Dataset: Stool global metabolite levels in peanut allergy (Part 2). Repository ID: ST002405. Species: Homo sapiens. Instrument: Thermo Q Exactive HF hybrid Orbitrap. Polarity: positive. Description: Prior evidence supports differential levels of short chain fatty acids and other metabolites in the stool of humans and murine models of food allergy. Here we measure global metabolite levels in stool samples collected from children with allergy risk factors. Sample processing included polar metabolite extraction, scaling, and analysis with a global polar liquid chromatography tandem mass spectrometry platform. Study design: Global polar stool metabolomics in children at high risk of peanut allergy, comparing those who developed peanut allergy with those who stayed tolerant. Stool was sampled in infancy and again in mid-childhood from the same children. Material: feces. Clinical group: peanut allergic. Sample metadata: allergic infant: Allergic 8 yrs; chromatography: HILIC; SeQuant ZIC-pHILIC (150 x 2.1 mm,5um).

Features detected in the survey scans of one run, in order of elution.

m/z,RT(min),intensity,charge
342.202,3.57,1.8e5,-
614.361,3.57,1.8e5,-
258.134,3.57,1.8e5,-
297.145,3.57,1.7e5,-
321.144,3.57,1.7e5,-
288.180,3.57,1.6e5,-
627.340,3.57,1.6e5,-
373.258,3.57,1.5e5,-
275.160,3.57,1.5e5,-
273.170,3.57,1.4e5,-
605.297,3.57,1.4e5,-
467.298,3.57,1.4e5,-
321.146,3.57,1.4e5,-
371.242,3.57,1.4e5,-
224.128,3.57,1.3e5,-
185.118,3.57,1.3e5,-
384.237,3.57,1.3e5,-
304.174,3.57,1.3e5,-
304.212,3.57,1.2e5,-
501.287,3.57,1.2e5,-
397.258,3.57,1.2e5,-
355.185,3.57,1.2e5,-
126.091,3.57,1.2e5,-
199.133,3.57,1.2e5,-
318.202,3.57,1.2e5,-
319.129,3.57,1.2e5,-
251.164,3.57,1.1e5,-
358.207,3.57,1.1e5,-
388.269,3.57,1.0e5,-
353.231,3.57,9.7e4,-
307.164,3.61,5.5e5,1
164.071,3.61,4.8e5,-
502.493,3.61,4.5e5,1
209.117,3.61,3.6e5,-
117.103,3.61,3.5e5,-
229.155,3.61,2.4e5,-
354.144,3.61,1.9e5,-
348.143,3.61,1.9e5,-
295.165,3.61,1.8e5,-
239.164,3.61,1.6e5,-
